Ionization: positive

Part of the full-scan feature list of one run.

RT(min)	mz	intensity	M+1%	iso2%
10.72	153.982	1.1e1	-	-
10.72	114.977	7.1e0	-	-
10.73	109.521	2.0e0	-	-
10.74	111.982	2.2e1	-	-
10.74	699.354	1.3e1	-	-
10.74	149.020	3.0e0	-	-
10.75	223.991	7.1e0	-	-
10.76	128.958	2.9e1	-	-
10.76	201.009	4.1e0	-	-
10.76	241.889	2.3e1	-	-
10.76	130.012	1.0e1	-	-
10.78	139.990	3.0e1	-	-
10.78	115.968	2.7e1	-	-
10.78	159.968	1.6e1	-	-
10.78	577.285	1.1e1	-	-
10.78	492.278	9.1e0	-	-
10.78	102.030	9.0e0	-	-
10.78	149.948	5.1e0	-	-
10.78	101.503	4.1e0	-	-
10.79	101.510	8.1e0	-	-
10.79	109.019	3.0e0	-	-
10.79	596.299	3.0e0	-	-
10.80	261.227	9.1e0	-	-
10.80	101.073	8.1e0	-	-
10.81	100.511	3.6e1	-	-
10.81	182.985	1.7e1	-	-
10.81	145.955	1.1e1	-	-
10.81	153.988	6.1e0	-	-
10.81	140.955	5.1e0	-	-
10.81	100.950	3.0e0	-	-
10.82	114.019	3.0e0	-	-
10.83	163.996	7.1e0	-	-
10.83	126.952	6.1e0	-	-
10.84	144.983	6.3e0	-	-
10.84	102.012	5.1e0	-	-
10.85	520.264	1.2e1	-	-
10.85	125.973	5.1e0	-	-
10.85	101.008	5.1e0	-	-
10.86	111.521	2.7e1	-	-
10.86	112.967	1.1e1	-	-
10.86	100.013	9.9e0	-	-
10.86	333.134	3.0e0	-	-
10.87	130.016	6.1e0	-	-
10.87	110.970	2.0e0	-	-
10.87	141.002	1.4e1	-	-
10.87	117.964	1.3e1	-	-
10.87	180.010	2.0e0	-	-
10.88	110.021	3.6e1	-	-
10.88	112.521	1.1e1	-	-
10.89	169.975	1.0e1	-	-
10.89	102.029	7.1e0	-	-
10.89	135.118	2.0e0	-	-
10.90	139.995	2.9e1	-	-
10.91	519.332	3.7e1	25	-
10.91	101.072	1.2e1	-	-
10.92	276.215	3.0e0	-	-
10.93	112.960	1.4e1	-	-
10.93	159.965	1.0e1	-	-
10.93	208.947	4.1e0	-	-
10.94	143.962	2.1e1	-	-
10.95	330.126	3.0e0	-	-
10.96	558.170	1.6e1	-	-
10.96	527.241	1.6e1	-	-
10.96	156.991	1.0e1	-	-
10.96	335.274	7.1e0	-	-
10.96	117.933	5.1e0	-	-
10.97	505.270	3.0e1	-	-
10.97	487.255	2.5e1	-	-
10.98	186.960	3.6e1	-	-
10.98	139.990	3.5e1	-	-
10.98	184.989	2.0e1	-	-
10.98	100.014	1.2e1	-	-
10.98	111.886	2.0e0	-	-
10.98	110.520	5.1e0	-	-
10.99	121.956	3.0e0	-	-
11.00	241.889	1.7e1	-	-
11.01	243.890	8.1e0	-	-
11.01	166.983	3.0e0	-	-
11.02	140.995	1.2e1	-	-
11.02	147.969	7.2e0	-	-
11.02	101.969	5.1e0	-	-
11.03	488.260	7.1e0	-	-
11.03	199.987	5.1e0	-	-
11.03	109.024	2.0e0	-	-
11.04	140.963	6.2e0	-	-
11.04	102.511	2.0e0	-	-
11.04	101.078	1.0e1	-	-
11.04	100.017	6.1e0	-	-
11.04	391.304	3.0e0	-	-
11.05	128.955	3.2e1	-	-
11.05	154.994	1.7e1	-	-
11.05	125.969	6.1e0	-	-
11.05	149.959	6.1e0	-	-
11.06	114.971	7.1e0	-	-
11.09	110.520	6.1e0	-	-
11.10	633.216	1.7e1	-	-
11.10	113.018	1.7e1	-	-
11.11	138.988	7.2e0	-	-
11.11	147.961	6.1e0	-	-
11.11	282.911	3.0e0	-	-
